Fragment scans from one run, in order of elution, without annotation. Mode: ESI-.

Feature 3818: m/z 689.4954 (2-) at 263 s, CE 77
253.2173 100
254.2206 74
255.2325 39
256.2363 29
689.5004 6
453.2828 5
196.0377 4
253.2517 3
281.2485 2
227.2017 2
253.1831 2

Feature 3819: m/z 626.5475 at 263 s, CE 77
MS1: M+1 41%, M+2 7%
188.7451 100
384.1887 90
113.9146 83
78.2341 81
374.5985 77
79.5698 72

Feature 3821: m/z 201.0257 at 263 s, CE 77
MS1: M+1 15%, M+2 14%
59.0138 100
143.6288 9
95.0108 9
75.0937 9

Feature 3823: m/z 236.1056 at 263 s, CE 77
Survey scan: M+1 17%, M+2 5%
192.1158 100
236.1041 87
59.0141 65
177.0927 63

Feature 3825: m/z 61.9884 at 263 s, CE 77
61.9885 100
45.9935 7

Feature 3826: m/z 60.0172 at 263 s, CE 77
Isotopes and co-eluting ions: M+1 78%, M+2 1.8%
60.0173 100

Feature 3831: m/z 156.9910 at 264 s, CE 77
59.0138 100
112.9221 12
79.9385 8
44.9046 8

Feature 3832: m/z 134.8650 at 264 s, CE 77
134.8657 100
99.9259 13
57.0555 2

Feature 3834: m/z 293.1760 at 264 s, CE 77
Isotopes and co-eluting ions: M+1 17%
221.1548 100
236.1057 70
220.1469 49
192.1165 7
71.0139 6
293.1773 6
193.1600 3
236.0748 2
96.9603 2
274.8801 2
148.0536 2
249.1865 1
218.0958 1
221.1338 1
136.0899 1
225.1474 1

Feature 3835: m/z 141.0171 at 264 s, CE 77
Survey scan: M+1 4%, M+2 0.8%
59.0139 100

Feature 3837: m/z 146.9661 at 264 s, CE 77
61.9885 100
45.9936 4
57.9758 3
85.9286 2

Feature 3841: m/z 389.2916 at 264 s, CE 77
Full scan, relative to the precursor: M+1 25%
335.9095 100
94.0802 100
54.9319 98
222.0139 97
379.1680 96
238.1259 95
229.8973 95
59.0136 95
364.6595 95
214.8404 94
64.8965 94
203.7757 94
62.0682 94
367.3390 93
347.7609 92
50.0095 90
118.1536 89
263.7124 88

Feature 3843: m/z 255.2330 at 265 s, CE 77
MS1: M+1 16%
255.2330 100
255.3030 1

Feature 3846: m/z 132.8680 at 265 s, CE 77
132.8681 100
65.0147 2
71.9601 2
106.0173 2

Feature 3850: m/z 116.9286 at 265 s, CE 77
116.9287 100
99.9258 36
83.6930 4
48.0826 4

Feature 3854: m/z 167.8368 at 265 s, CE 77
132.8679 100
167.8374 14
47.6100 5
69.6690 5
69.6636 5
41.4057 5
76.7717 5

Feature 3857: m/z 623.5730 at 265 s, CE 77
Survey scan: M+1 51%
563.5554 100
297.2916 68
325.3217 49
308.3524 25
487.7870 22
454.7195 21

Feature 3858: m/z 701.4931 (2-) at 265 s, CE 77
281.2483 100
255.2332 86
253.2180 29
267.2327 28
152.9958 18
254.2222 17
268.2332 13
360.1419 9
379.3239 9

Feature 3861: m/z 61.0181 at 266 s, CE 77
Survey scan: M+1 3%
61.0181 100

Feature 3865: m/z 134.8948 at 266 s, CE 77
134.8947 100
99.9261 16
115.0491 3

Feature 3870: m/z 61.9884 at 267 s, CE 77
61.9885 100
45.9935 7

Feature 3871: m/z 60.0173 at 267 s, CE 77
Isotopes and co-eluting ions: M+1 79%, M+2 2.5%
60.0173 100

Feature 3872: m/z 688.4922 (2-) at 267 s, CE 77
253.2173 100
255.2329 39
281.2475 5
452.2770 3
688.4924 2
196.0378 2
227.2016 2
267.2331 2

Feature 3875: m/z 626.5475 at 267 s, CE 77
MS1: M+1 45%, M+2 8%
109.4133 100
93.8081 97
83.8389 96
166.5575 94
262.7529 84
84.1448 80
81.6662 79

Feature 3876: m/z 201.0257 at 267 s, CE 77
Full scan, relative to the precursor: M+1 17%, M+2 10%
59.0139 100
135.7545 9
66.4496 8
120.0535 8
45.1906 8
155.8654 8
90.3515 8

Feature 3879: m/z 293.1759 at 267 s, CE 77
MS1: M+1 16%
221.1548 100
236.1055 67
220.1469 51
71.0141 6
192.1152 6
293.1791 4
193.1601 4
96.9605 3
236.0747 3
274.8811 2
220.1747 2
218.0937 2
249.1854 1
221.1328 1
148.0530 1
177.0907 1
256.2061 1

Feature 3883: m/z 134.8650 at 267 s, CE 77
134.8656 100
99.9261 9
118.9026 2
49.0680 2

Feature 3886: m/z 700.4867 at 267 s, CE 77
253.2175 100
267.2335 66
281.2489 60
78.9591 32
255.2341 31
152.9963 14
579.5848 11
318.2689 11
370.3490 10
229.2529 10

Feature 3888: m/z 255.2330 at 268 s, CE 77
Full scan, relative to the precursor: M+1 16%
255.2330 100
255.1610 1

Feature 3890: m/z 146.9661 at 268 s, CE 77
61.9885 100
45.9936 4
51.4861 3
50.1681 2
45.3295 2
83.1032 2
83.6865 2
126.7553 2
41.5287 2

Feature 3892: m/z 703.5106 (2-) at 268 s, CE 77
267.2329 100
268.2364 93
255.2322 40
256.2366 28
267.1998 9
196.0388 5
619.0754 5
231.6266 5
246.4475 5
201.6835 5
211.2710 4

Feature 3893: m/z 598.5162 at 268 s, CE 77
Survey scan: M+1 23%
135.4783 100
377.2124 98
85.8569 95
83.2890 94
234.8032 90

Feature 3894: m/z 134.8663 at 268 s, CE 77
134.8656 100
99.9260 10
58.9681 2

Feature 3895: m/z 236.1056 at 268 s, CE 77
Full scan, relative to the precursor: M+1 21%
236.1066 100
59.0140 82
192.1158 79
177.0927 62
99.0649 30
86.0348 28
68.0812 26

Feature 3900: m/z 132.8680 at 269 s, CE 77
132.8681 100
47.9731 2
58.0612 2

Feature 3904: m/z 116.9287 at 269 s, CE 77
116.9287 100
99.9259 40
88.0089 4
51.0797 4

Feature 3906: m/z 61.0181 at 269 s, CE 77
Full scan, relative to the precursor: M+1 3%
61.0181 100

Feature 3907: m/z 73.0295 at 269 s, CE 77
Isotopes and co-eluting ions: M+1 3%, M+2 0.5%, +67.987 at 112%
73.0296 100
44.9866 2

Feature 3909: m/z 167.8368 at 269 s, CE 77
132.8680 100
167.8376 10
64.8926 5
164.9409 5

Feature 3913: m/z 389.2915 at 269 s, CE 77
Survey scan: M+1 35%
101.3623 100
56.9275 98
73.5003 86

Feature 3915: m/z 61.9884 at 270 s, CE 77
61.9885 100
45.9935 7

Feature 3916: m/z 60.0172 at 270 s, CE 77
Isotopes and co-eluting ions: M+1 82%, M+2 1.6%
60.0173 100

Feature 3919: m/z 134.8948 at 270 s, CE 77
134.8949 100
99.9261 14
97.3387 4
46.2529 3

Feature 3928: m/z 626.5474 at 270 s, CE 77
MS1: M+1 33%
298.6385 100
452.9744 92
340.3629 76

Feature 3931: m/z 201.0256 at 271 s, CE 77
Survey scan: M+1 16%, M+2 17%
59.0139 100
52.8795 7
60.1930 7
53.9159 6
62.3283 6
59.9149 6
89.6596 6

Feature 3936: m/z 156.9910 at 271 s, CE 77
59.0140 100
95.9154 10
146.1213 9
70.0738 9

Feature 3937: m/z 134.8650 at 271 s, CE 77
134.8656 100
99.9259 8
57.8041 2

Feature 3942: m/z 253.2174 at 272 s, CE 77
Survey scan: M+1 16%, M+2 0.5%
253.2175 100
209.1557 6

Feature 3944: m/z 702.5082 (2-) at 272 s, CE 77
267.2329 100
255.2330 42
253.2180 5
281.2486 5
267.1954 3
702.5165 3
196.0385 3
267.2705 2
452.2790 2
898.6873 1

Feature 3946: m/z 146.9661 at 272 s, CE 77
61.9885 100
115.7608 3
49.6525 3

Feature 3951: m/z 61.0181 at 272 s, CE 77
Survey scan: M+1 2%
61.0182 100

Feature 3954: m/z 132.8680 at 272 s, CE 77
132.8680 100
131.1732 2
127.9981 2

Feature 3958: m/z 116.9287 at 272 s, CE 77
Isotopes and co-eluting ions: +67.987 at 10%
116.9286 100
99.9259 37
50.3226 6
58.3001 5
50.4057 4

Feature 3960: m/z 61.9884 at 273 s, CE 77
61.9884 100
45.9935 6

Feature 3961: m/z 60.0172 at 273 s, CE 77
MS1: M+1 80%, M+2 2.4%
60.0173 100

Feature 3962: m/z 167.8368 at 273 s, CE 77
132.8680 100
167.8369 15
93.9137 7
74.0913 6

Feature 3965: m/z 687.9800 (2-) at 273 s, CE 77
253.2171 100
255.2327 43
281.2495 9
254.2215 4
196.0378 3
256.2368 2
152.9960 2
452.2772 2
307.7707 1

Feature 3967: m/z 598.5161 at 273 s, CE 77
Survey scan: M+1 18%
345.9335 100
123.0714 95
167.3444 88

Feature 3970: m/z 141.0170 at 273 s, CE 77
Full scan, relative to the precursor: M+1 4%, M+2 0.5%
59.0139 100
54.8955 1
113.0710 1
95.1285 1

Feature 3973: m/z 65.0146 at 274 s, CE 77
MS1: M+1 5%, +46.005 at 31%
65.0146 100
45.9808 3

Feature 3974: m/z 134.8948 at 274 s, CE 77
134.8947 100
99.9259 12
64.0684 4
58.0689 3
110.1224 3

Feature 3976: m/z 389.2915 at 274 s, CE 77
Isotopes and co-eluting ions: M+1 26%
59.0142 100
114.4844 83
99.3260 77
108.4254 74
84.8461 71

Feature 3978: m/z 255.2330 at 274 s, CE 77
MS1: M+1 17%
255.2330 100
255.1629 1

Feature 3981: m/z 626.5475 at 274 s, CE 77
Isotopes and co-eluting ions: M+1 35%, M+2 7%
65.9797 100
144.9099 99
290.1706 98
454.0473 97
408.4634 96
211.2013 94

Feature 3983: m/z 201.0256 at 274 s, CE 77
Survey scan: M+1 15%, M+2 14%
59.0139 100
103.0422 9
133.6410 8
77.1592 8
66.4540 8
49.8621 7
47.9015 7

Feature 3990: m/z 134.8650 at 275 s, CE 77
134.8656 100
99.9260 7
71.9535 2
88.1109 2

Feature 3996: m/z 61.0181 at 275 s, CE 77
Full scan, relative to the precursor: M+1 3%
61.0181 100

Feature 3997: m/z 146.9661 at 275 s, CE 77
61.9885 100
45.9936 4
119.4757 3
45.7778 3
56.9487 3

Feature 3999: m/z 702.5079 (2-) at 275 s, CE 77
267.2329 100
255.2331 33
281.2480 6
253.2177 4
196.0391 3
452.2795 3
702.5152 2
267.2703 2
269.2491 2
1292.0797 1
434.2651 1

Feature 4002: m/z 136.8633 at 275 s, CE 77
136.8633 100
99.9258 7
43.0032 6
127.9844 6
93.0462 6

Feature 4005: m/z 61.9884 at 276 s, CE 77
61.9885 100
45.9935 7

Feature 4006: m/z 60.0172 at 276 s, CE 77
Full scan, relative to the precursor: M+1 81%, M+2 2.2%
60.0173 100

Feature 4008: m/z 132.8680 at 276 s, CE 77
132.8680 100
72.0679 2
60.4590 2
70.2441 2
83.2080 2
90.8712 2

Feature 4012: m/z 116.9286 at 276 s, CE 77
116.9288 100
99.9261 39
59.0140 7
82.0461 5
97.1171 4

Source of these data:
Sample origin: Escherichia coli
Instrument: Thermo Orbitrap Exploris 240
Material: bacterial cell pellet
Strain: clinical isolate
Time: 2 h
Dose: 4x MIC
Title: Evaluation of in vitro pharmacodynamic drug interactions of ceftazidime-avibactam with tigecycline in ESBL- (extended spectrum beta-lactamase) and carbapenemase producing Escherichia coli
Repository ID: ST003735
